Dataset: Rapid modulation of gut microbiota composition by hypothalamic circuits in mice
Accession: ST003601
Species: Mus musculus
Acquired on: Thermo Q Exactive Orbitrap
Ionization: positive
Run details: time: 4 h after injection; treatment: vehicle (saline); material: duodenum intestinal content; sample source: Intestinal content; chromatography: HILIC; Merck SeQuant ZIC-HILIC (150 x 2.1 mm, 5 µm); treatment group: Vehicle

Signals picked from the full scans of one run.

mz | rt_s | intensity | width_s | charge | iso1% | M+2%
485.956 | 691 | 1.2e6 | 10 | - | - | -
65.013 | 691 | 9.2e5 | 13 | - | - | -
105.045 | 691 | 8.3e5 | 16 | - | - | -
158.957 | 691 | 6.6e5 | 19 | - | - | -
130.050 | 691 | 6.5e5 | 13 | - | - | -
90.974 | 691 | 4.2e5 | 26 | - | - | -
83.058 | 691 | 3.7e5 | 29 | - | - | -
202.006 | 691 | 3.0e5 | 13 | - | - | -
64.019 | 691 | 2.7e5 | 16 | - | - | -
131.998 | 691 | 2.4e5 | 22 | - | - | -
148.935 | 691 | 2.4e5 | 13 | - | - | -
140.082 | 691 | 2.3e5 | 16 | - | - | -
64.021 | 691 | 1.9e5 | 16 | - | - | -
377.266 | 691 | 1.9e5 | 16 | - | - | -
132.008 | 691 | 1.8e5 | 19 | - | - | -
105.036 | 691 | 1.8e5 | 22 | - | - | -
122.058 | 691 | 9.8e4 | 22 | - | - | -
173.043 | 691 | 8.6e4 | 19 | - | - | -
240.967 | 695 | 1.8e6 | 16 | 1 | 4 | -
199.991 | 695 | 1.6e6 | 16 | - | - | -
770.851 | 695 | 1.6e6 | 13 | 1 | 13 | -
308.954 | 695 | 1.5e6 | 16 | 1 | 7 | -
376.942 | 695 | 1.4e6 | 16 | 1 | 9 | -
106.039 | 695 | 1.3e6 | 22 | - | - | -
838.838 | 695 | 1.2e6 | 13 | - | - | -
444.929 | 695 | 8.9e5 | 16 | - | - | -
512.917 | 695 | 7.3e5 | 16 | - | - | -
64.030 | 695 | 7.0e5 | 16 | - | - | -
580.904 | 695 | 5.6e5 | 13 | - | - | -
64.019 | 695 | 4.9e5 | 16 | - | - | -
82.026 | 695 | 4.0e5 | 19 | - | - | -
648.891 | 695 | 3.7e5 | 13 | - | - | -
146.019 | 695 | 3.2e5 | 19 | - | - | -
269.993 | 695 | 3.0e5 | 13 | - | - | -
176.066 | 695 | 2.4e5 | 22 | - | - | -
133.000 | 695 | 2.3e5 | 13 | - | - | -
668.870 | 695 | 2.3e5 | 13 | - | - | -
716.878 | 695 | 2.1e5 | 16 | - | - | -
204.036 | 695 | 1.8e5 | 22 | - | - | -
337.981 | 695 | 1.6e5 | 13 | - | - | -
107.049 | 695 | 1.4e5 | 19 | - | - | -
64.010 | 695 | 1.4e5 | 19 | - | - | -
62.987 | 695 | 1.2e5 | 16 | - | - | -
352.897 | 695 | 1.2e5 | 16 | - | - | -
73.733 | 695 | 1.1e5 | 16 | - | - | -
162.050 | 695 | 1.0e5 | 19 | - | - | -
272.023 | 695 | 9.9e4 | 16 | - | - | -
64.022 | 695 | 9.5e4 | 16 | - | - | -
442.024 | 698 | 1.6e6 | 13 | - | - | -
510.012 | 698 | 1.2e6 | 13 | - | - | -
105.046 | 698 | 1.0e6 | 22 | - | - | -
129.066 | 698 | 1.0e6 | 13 | - | - | -
90.980 | 698 | 6.5e5 | 13 | - | - | -
158.971 | 698 | 6.4e5 | 19 | - | - | -
392.034 | 698 | 4.0e5 | 13 | - | - | -
105.071 | 698 | 3.9e5 | 16 | - | - | -
105.013 | 698 | 3.6e5 | 22 | - | - | -
460.021 | 698 | 2.4e5 | 16 | - | - | -
90.953 | 698 | 2.4e5 | 22 | - | - | -
158.910 | 698 | 1.9e5 | 19 | - | - | -
217.104 | 698 | 1.3e5 | 29 | - | - | -
160.034 | 698 | 1.2e5 | 13 | - | - | -
110.020 | 698 | 1.2e5 | 26 | - | - | -
173.129 | 698 | 6.7e4 | 19 | - | - | -
148.086 | 698 | 5.1e4 | 48 | - | - | -
569.067 | 701 | 1.6e6 | 13 | - | - | -
365.105 | 701 | 1.6e6 | 13 | - | - | -
455.075 | 701 | 1.4e6 | 10 | - | - | -
637.055 | 701 | 1.2e6 | 10 | - | - | -
705.042 | 701 | 8.3e5 | 13 | - | - | -
348.070 | 701 | 5.8e5 | 48 | - | - | -
370.052 | 701 | 5.2e5 | 16 | - | - | -
773.030 | 701 | 4.2e5 | 13 | - | - | -
360.150 | 701 | 2.7e5 | 10 | - | - | -
191.103 | 701 | 2.7e5 | 13 | - | - | -
158.955 | 701 | 2.5e5 | 26 | - | - | -
137.051 | 701 | 9.2e4 | 58 | - | - | -
231.170 | 704 | 1.4e6 | 13 | - | - | -
122.084 | 704 | 1.3e6 | 13 | - | - | -
132.113 | 704 | 5.5e5 | 13 | - | - | -
64.030 | 704 | 3.1e5 | 26 | - | - | -
105.073 | 704 | 1.9e5 | 26 | - | - | -
185.042 | 704 | 6.8e4 | 13 | - | - | -
230.096 | 708 | 1.2e6 | 13 | - | - | -
252.077 | 708 | 6.4e5 | 13 | - | - | -
177.102 | 708 | 5.0e5 | 61 | - | - | -
98.060 | 708 | 4.3e5 | 74 | - | - | -
160.076 | 708 | 3.6e5 | 42 | - | - | -
124.059 | 708 | 9.6e4 | 67 | - | - | -
145.069 | 708 | 9.0e4 | 58 | - | - | -
124.087 | 708 | 6.4e4 | 45 | - | - | -
395.002 | 711 | 1.0e6 | 10 | - | - | -
171.076 | 711 | 3.8e5 | 10 | - | - | -
325.043 | 711 | 2.1e5 | 10 | - | - | -
342.069 | 711 | 1.1e5 | 13 | - | - | -
152.107 | 711 | 6.5e4 | 276 | - | - | -
127.123 | 711 | 6.2e4 | 71 | - | - | -
121.081 | 711 | 6.2e4 | 103 | - | - | -
114.058 | 711 | 5.8e4 | 64 | - | - | -
209.946 | 711 | 5.4e4 | 29 | - | - | -
117.066 | 714 | 8.3e5 | 19 | - | - | -
79.043 | 717 | 1.6e6 | 19 | - | - | -
236.149 | 717 | 1.1e6 | 16 | - | - | -
114.062 | 717 | 3.8e5 | 22 | - | - | -
140.068 | 717 | 2.8e5 | 26 | - | - | -
374.203 | 717 | 2.7e5 | 10 | - | - | -
115.050 | 717 | 2.3e5 | 42 | - | - | -
175.107 | 717 | 1.9e5 | 19 | - | - | -
77.036 | 717 | 1.6e5 | 19 | - | - | -
114.033 | 717 | 1.3e5 | 90 | - | - | -
107.967 | 717 | 1.1e5 | 61 | - | - | -
145.061 | 717 | 1.1e5 | 29 | - | - | -
106.053 | 717 | 1.0e5 | 241 | - | - | -
179.103 | 717 | 9.4e4 | 45 | - | - | -
146.075 | 717 | 8.6e4 | 61 | - | - | -
80.037 | 717 | 7.0e4 | 90 | - | - | -
177.025 | 720 | 1.4e6 | 13 | - | - | -
150.014 | 720 | 1.3e6 | 10 | - | - | -
141.113 | 720 | 1.1e6 | 35 | - | - | -
123.092 | 720 | 8.6e5 | 26 | 1 | 7 | -
191.102 | 720 | 8.3e5 | 13 | - | - | -
147.084 | 720 | 7.0e5 | 58 | - | - | -
86.060 | 720 | 6.0e5 | 64 | - | - | -
135.092 | 720 | 4.6e5 | 35 | - | - | -
109.076 | 720 | 4.0e5 | 38 | - | - | -
188.035 | 720 | 4.0e5 | 13 | - | - | -
119.081 | 720 | 3.2e5 | 13 | - | - | -
129.055 | 720 | 2.8e5 | 38 | - | - | -
87.055 | 720 | 2.7e5 | 10 | - | - | -
217.155 | 720 | 2.3e5 | 13 | - | - | -
479.297 | 720 | 1.9e5 | 13 | - | - | -
158.081 | 720 | 1.8e5 | 29 | - | - | -
152.022 | 720 | 1.8e5 | 35 | - | - | -
165.102 | 720 | 1.6e5 | 58 | - | - | -
112.048 | 720 | 1.3e5 | 29 | - | - | -
81.042 | 720 | 1.3e5 | 13 | - | - | -
139.095 | 720 | 1.3e5 | 13 | - | - | -
77.091 | 720 | 1.2e5 | 71 | - | - | -
204.134 | 720 | 1.1e5 | 48 | - | - | -
126.022 | 720 | 1.1e5 | 42 | - | - | -
147.092 | 720 | 9.5e4 | 84 | - | - | -
120.090 | 720 | 7.5e4 | 51 | - | - | -
73.084 | 720 | 6.6e4 | 80 | - | - | -
163.087 | 720 | 6.5e4 | 97 | - | - | -
158.096 | 720 | 6.2e4 | 55 | - | - | -
117.068 | 720 | 5.6e4 | 45 | - | - | -
173.021 | 724 | 7.3e5 | 13 | - | - | -
203.103 | 724 | 6.6e5 | 13 | - | - | -
88.039 | 724 | 5.2e5 | 29 | - | - | -
60.045 | 724 | 4.1e5 | 26 | - | - | -
216.985 | 724 | 3.0e5 | 13 | - | - | -
116.034 | 724 | 2.5e5 | 13 | - | - | -
174.076 | 724 | 1.8e5 | 16 | - | - | -
206.118 | 724 | 6.2e4 | 22 | - | - | -
79.990 | 727 | 1.6e6 | 48 | - | - | -
62.060 | 727 | 1.4e6 | 16 | - | - | -
139.055 | 727 | 4.0e5 | 13 | - | - | -
367.143 | 727 | 2.1e5 | 13 | - | - | -
178.009 | 727 | 2.0e5 | 13 | - | - | -
190.047 | 727 | 1.7e5 | 13 | - | - | -
81.988 | 727 | 1.7e5 | 58 | - | - | -
150.076 | 727 | 1.3e5 | 48 | - | - | -
124.076 | 727 | 1.2e5 | 710 | - | - | -
347.192 | 727 | 9.5e4 | 16 | - | - | -
140.011 | 727 | 9.5e4 | 16 | - | - | -
171.113 | 727 | 8.5e4 | 71 | - | - | -
341.181 | 727 | 8.4e4 | 29 | - | - | -
98.984 | 727 | 8.4e4 | 16 | - | - | -
118.083 | 727 | 6.4e4 | 48 | - | - | -
105.110 | 727 | 4.7e4 | 26 | - | - | -
782.567 | 727 | 3.9e4 | 58 | - | - | -
266.160 | 730 | 1.1e6 | 13 | - | - | -
170.092 | 730 | 4.8e5 | 58 | - | - | -
143.081 | 730 | 3.0e5 | 55 | - | - | -
88.112 | 730 | 2.4e5 | 93 | - | - | -
248.124 | 730 | 2.0e5 | 13 | - | - | -
148.043 | 730 | 1.6e5 | 26 | - | - | -
153.102 | 730 | 1.6e5 | 84 | - | - | -
355.284 | 730 | 9.0e4 | 116 | - | - | -
408.310 | 730 | 8.7e4 | 100 | - | - | -
304.150 | 730 | 8.3e4 | 13 | - | - | -
142.061 | 730 | 7.7e4 | 84 | - | - | -
163.116 | 730 | 7.4e4 | 58 | - | - | -
369.213 | 730 | 7.1e4 | 13 | - | - | -
194.129 | 730 | 6.4e4 | 26 | - | - | -
156.066 | 730 | 6.3e4 | 55 | - | - | -
84.066 | 730 | 6.3e4 | 55 | - | - | -
172.133 | 730 | 6.2e4 | 29 | - | - | -
176.092 | 730 | 6.2e4 | 68 | - | - | -
160.133 | 730 | 6.1e4 | 58 | - | - | -
193.097 | 730 | 5.9e4 | 80 | - | - | -
388.254 | 730 | 5.5e4 | 80 | - | - | -
377.324 | 730 | 4.6e4 | 22 | - | - | -
282.279 | 730 | 4.3e4 | 71 | - | - | -
196.097 | 730 | 4.1e4 | 35 | - | - | -
100.076 | 733 | 1.6e6 | 29 | - | - | -
126.055 | 733 | 1.4e6 | 32 | - | - | -
244.129 | 733 | 1.3e6 | 13 | - | - | -
527.158 | 733 | 8.1e5 | 16 | - | - | -
221.113 | 733 | 6.9e5 | 13 | - | - | -
114.062 | 733 | 4.7e5 | 42 | - | - | -
173.092 | 733 | 4.3e5 | 68 | - | - | -
325.112 | 733 | 3.6e5 | 10 | - | - | -
439.142 | 733 | 3.0e5 | 13 | - | - | -
157.097 | 733 | 2.8e5 | 58 | - | - | -
84.044 | 733 | 2.5e5 | 113 | - | - | -
75.057 | 733 | 2.2e5 | 45 | - | - | -
170.081 | 733 | 1.9e5 | 106 | - | - | -
140.071 | 733 | 1.9e5 | 67 | - | - | -
505.175 | 733 | 1.8e5 | 13 | - | - | -
173.078 | 733 | 1.7e5 | 84 | - | - | -
127.039 | 733 | 1.5e5 | 55 | - | - | -
374.326 | 733 | 1.2e5 | 135 | - | - | -
118.082 | 733 | 1.2e5 | 55 | - | - | -
353.324 | 733 | 1.1e5 | 100 | - | - | -
116.066 | 733 | 8.8e4 | 61 | - | - | -
95.056 | 733 | 6.5e4 | 122 | - | - | -
74.058 | 733 | 6.1e4 | 22 | - | - | -
166.097 | 733 | 6.0e4 | 42 | - | - | -
310.113 | 733 | 5.2e4 | 29 | - | - | -
184.097 | 733 | 5.1e4 | 42 | - | - | -
109.072 | 733 | 5.1e4 | 35 | - | - | -
185.128 | 733 | 4.9e4 | 32 | - | - | -
115.073 | 733 | 4.9e4 | 55 | - | - | -
256.175 | 733 | 3.5e4 | 51 | - | - | -
130.097 | 736 | 1.6e6 | 10 | - | - | -
218.113 | 736 | 7.8e5 | 13 | - | - | -
306.168 | 736 | 2.9e5 | 13 | - | - | -
387.296 | 736 | 1.1e5 | 22 | - | - | -
204.098 | 740 | 5.6e5 | 10 | - | - | -
168.077 | 740 | 2.0e5 | 71 | - | - | -
187.071 | 740 | 4.6e4 | 22 | - | - | -
319.161 | 743 | 2.5e5 | 26 | - | - | -
533.326 | 743 | 5.1e4 | 29 | - | - | -
158.154 | 743 | 4.7e4 | 35 | - | - | -
83.058 | 746 | 3.7e5 | 32 | - | - | -
205.082 | 746 | 1.5e5 | 23 | - | - | -
266.123 | 746 | 1.2e5 | 19 | - | - | -
483.292 | 746 | 8.7e4 | 16 | - | - | -
198.097 | 746 | 6.9e4 | 68 | - | - | -
123.097 | 746 | 5.8e4 | 38 | - | - | -
178.086 | 746 | 5.2e4 | 42 | - | - | -
182.092 | 746 | 4.7e4 | 42 | - | - | -
138.066 | 746 | 4.2e4 | 52 | - | - | -
167.013 | 746 | 4.1e4 | 16 | - | - | -
276.158 | 749 | 1.6e6 | 13 | 2 | 30 | -
291.163 | 749 | 1.1e6 | 13 | 2 | 30 | -
247.165 | 749 | 2.4e5 | 19 | - | - | -
229.118 | 749 | 2.2e5 | 16 | - | - | -
528.162 | 749 | 1.8e5 | 16 | - | - | -
212.104 | 749 | 1.2e5 | 26 | - | - | -
435.271 | 749 | 7.8e4 | 26 | - | - | -
138.055 | 749 | 7.6e4 | 90 | - | - | -
302.063 | 749 | 6.7e4 | 19 | - | - | -
118.075 | 749 | 5.7e4 | 35 | - | - | -
300.201 | 749 | 5.0e4 | 68 | - | - | -
218.102 | 749 | 4.2e4 | 39 | - | - | -
640.439 | 752 | 4.7e5 | 10 | - | - | -
382.244 | 752 | 2.2e5 | 13 | - | - | -
83.040 | 752 | 1.7e5 | 16 | - | - | -
499.266 | 752 | 1.6e5 | 13 | - | - | -
204.087 | 752 | 1.2e5 | 23 | - | - | -
242.150 | 752 | 3.4e4 | 16 | - | - | -
198.085 | 756 | 1.7e6 | 13 | - | - | -
401.287 | 756 | 4.7e5 | 19 | - | - | -
112.039 | 756 | 5.0e4 | 68 | - | - | -
131.120 | 756 | 3.9e4 | 32 | - | - | -
498.340 | 759 | 9.4e5 | 16 | 1 | 22 | -
372.310 | 759 | 5.9e5 | 163 | 1 | 25 | -
113.071 | 759 | 5.2e5 | 61 | - | - | -
110.060 | 759 | 4.2e5 | 77 | - | - | -
66.034 | 759 | 2.9e5 | 446 | - | - | -
184.108 | 759 | 4.1e4 | 23 | - | - | -
74.096 | 762 | 1.9e6 | 90 | - | - | -
141.113 | 762 | 9.8e5 | 23 | 1 | 9 | -
264.097 | 762 | 4.8e5 | 10 | - | - | -
114.062 | 762 | 4.4e5 | 77 | - | - | -
129.102 | 762 | 4.1e5 | 19 | - | - | -
249.673 | 762 | 2.2e5 | 19 | - | - | -
83.081 | 762 | 2.0e5 | 52 | - | - | -
114.055 | 762 | 1.7e5 | 80 | - | - | -
121.084 | 762 | 1.2e5 | 32 | - | - | -
354.213 | 762 | 1.0e5 | 13 | - | - | -
415.291 | 762 | 6.9e4 | 19 | - | - | -
138.049 | 762 | 6.7e4 | 116 | - | - | -
209.092 | 762 | 5.9e4 | 48 | - | - | -
357.355 | 762 | 5.9e4 | 87 | - | - | -
159.092 | 762 | 5.5e4 | 80 | - | - | -
168.113 | 762 | 4.8e4 | 16 | - | - | -
137.065 | 762 | 4.6e4 | 45 | - | - | -
83.070 | 762 | 4.1e4 | 29 | - | - | -
146.092 | 765 | 1.1e6 | 13 | - | - | -
198.053 | 765 | 9.6e5 | 10 | - | - | -
122.081 | 765 | 6.2e5 | 13 | - | - | -
248.124 | 765 | 3.7e5 | 13 | - | - | -
129.066 | 765 | 3.6e5 | 16 | - | - | -
76.076 | 765 | 3.3e5 | 103 | - | - | -
453.282 | 765 | 2.3e5 | 13 | - | - | -
128.082 | 765 | 2.3e5 | 23 | - | - | -
252.144 | 765 | 2.3e5 | 13 | - | - | -
469.240 | 765 | 1.2e5 | 19 | - | - | -
106.069 | 765 | 1.1e5 | 64 | - | - | -
407.265 | 765 | 1.0e5 | 52 | - | - | -
73.076 | 765 | 9.8e4 | 19 | - | - | -
190.107 | 765 | 8.3e4 | 87 | - | - | -
470.333 | 765 | 7.9e4 | 26 | - | - | -
353.268 | 765 | 6.3e4 | 97 | - | - | -
314.123 | 769 | 2.4e5 | 13 | - | - | -
720.232 | 769 | 1.8e5 | 13 | - | - | -
234.108 | 769 | 1.8e5 | 10 | - | - | -
113.107 | 769 | 1.6e5 | 23 | - | - | -
280.070 | 769 | 1.2e5 | 13 | - | - | -
191.103 | 769 | 4.0e4 | 26 | - | - | -
148.097 | 772 | 4.5e5 | 16 | - | - | -
177.087 | 775 | 9.3e5 | 13 | - | - | -
372.187 | 775 | 4.7e5 | 13 | - | - | -
527.158 | 775 | 4.1e5 | 19 | - | - | -
218.113 | 778 | 1.3e6 | 13 | - | - | -
207.097 | 778 | 8.7e5 | 23 | - | - | -
373.281 | 778 | 3.9e5 | 51 | - | - | -
659.387 | 778 | 1.4e5 | 26 | 1 | 53 | -
377.324 | 778 | 4.0e4 | 29 | - | - | -
169.097 | 782 | 1.0e6 | 29 | 1 | 8 | -
133.061 | 782 | 8.6e5 | 16 | - | - | -
350.733 | 782 | 3.3e5 | 13 | - | - | -
700.460 | 782 | 2.9e5 | 13 | - | - | -
114.073 | 782 | 1.1e5 | 199 | - | - | -
331.161 | 782 | 9.0e4 | 19 | - | - | -
421.255 | 782 | 9.0e4 | 19 | - | - | -
181.090 | 782 | 7.4e4 | 64 | - | - | -
117.102 | 782 | 5.4e4 | 93 | - | - | -
241.129 | 782 | 4.5e4 | 36 | - | - | -
238.099 | 782 | 4.0e4 | 48 | - | - | -
105.110 | 782 | 4.0e4 | 26 | - | - | -
575.330 | 785 | 2.6e5 | 13 | - | - | -
90.977 | 785 | 1.2e5 | 23 | - | - | -
278.134 | 785 | 1.1e5 | 39 | - | - | -
235.092 | 785 | 9.0e4 | 23 | - | - | -
439.266 | 785 | 8.9e4 | 19 | - | - | -
136.097 | 785 | 8.4e4 | 13 | - | - | -
370.295 | 785 | 4.6e4 | 61 | - | - | -
134.109 | 785 | 4.5e4 | 23 | - | - | -
100.076 | 788 | 1.8e6 | 48 | - | - | -
124.100 | 788 | 1.5e6 | 23 | - | - | -
141.113 | 788 | 9.1e5 | 35 | - | - | -
152.071 | 788 | 2.7e5 | 52 | - | - | -
121.076 | 788 | 2.2e5 | 109 | - | - | -
114.033 | 788 | 1.7e5 | 112 | - | - | -
142.948 | 788 | 1.5e5 | 19 | - | - | -
151.087 | 788 | 1.3e5 | 103 | - | - | -
81.047 | 788 | 1.3e5 | 90 | - | - | -
187.071 | 788 | 7.6e4 | 16 | - | - | -
118.083 | 788 | 7.5e4 | 19 | - | - | -
444.318 | 788 | 7.3e4 | 39 | - | - | -
166.098 | 788 | 7.3e4 | 45 | - | - | -
81.025 | 788 | 6.3e4 | 228 | - | - | -
68.050 | 788 | 6.0e4 | 90 | - | - | -
178.086 | 788 | 4.4e4 | 19 | - | - | -
204.098 | 791 | 4.5e5 | 16 | - | - | -
224.113 | 791 | 2.5e5 | 23 | - | - | -
387.271 | 791 | 1.8e5 | 13 | - | - | -
107.967 | 791 | 1.4e5 | 16 | - | - | -
419.242 | 791 | 9.0e4 | 19 | - | - | -
430.302 | 791 | 7.7e4 | 26 | - | - | -
146.087 | 791 | 6.7e4 | 58 | - | - | -
158.964 | 791 | 6.7e4 | 16 | - | - | -
139.050 | 791 | 6.5e4 | 84 | - | - | -
786.598 | 791 | 5.1e4 | 90 | - | - | -
469.276 | 791 | 4.7e4 | 13 | - | - | -
80.948 | 791 | 4.6e4 | 13 | - | - | -
124.087 | 791 | 4.5e4 | 42 | - | - | -
248.124 | 794 | 5.4e5 | 13 | - | - | -
515.290 | 794 | 2.3e5 | 13 | - | - | -
114.099 | 794 | 1.6e5 | 23 | - | - | -
368.229 | 794 | 1.1e5 | 29 | - | - | -
180.990 | 794 | 4.7e4 | 45 | - | - | -
133.076 | 794 | 4.4e4 | 26 | - | - | -
89.079 | 794 | 4.0e4 | 26 | - | - | -
104.071 | 798 | 1.8e6 | 19 | - | - | -
132.077 | 798 | 1.8e6 | 10 | - | - | -
79.990 | 798 | 1.1e6 | 32 | - | - | -
177.102 | 798 | 4.9e5 | 119 | 1 | 12 | -
147.078 | 798 | 1.8e5 | 35 | - | - | -
111.055 | 798 | 1.8e5 | 103 | - | - | -
103.087 | 798 | 1.5e5 | 29 | - | - | -
67.029 | 798 | 1.1e5 | 241 | - | - | -
168.065 | 798 | 1.1e5 | 97 | - | - | -
206.102 | 798 | 9.6e4 | 58 | - | - | -
178.123 | 798 | 6.3e4 | 84 | - | - | -
118.075 | 798 | 5.5e4 | 35 | - | - | -
228.196 | 798 | 5.3e4 | 64 | - | - | -
95.064 | 798 | 5.2e4 | 16 | - | - | -
352.295 | 798 | 5.2e4 | 23 | - | - | -
100.076 | 801 | 1.7e6 | 22 | - | - | -
79.029 | 801 | 6.6e5 | 164 | - | - | -
108.068 | 801 | 5.1e5 | 141 | - | - | -
61.040 | 801 | 4.5e5 | 151 | - | - | -
260.052 | 801 | 4.2e5 | 16 | - | - | -
484.324 | 801 | 1.3e5 | 13 | - | - | -
145.133 | 801 | 1.1e5 | 97 | - | - | -
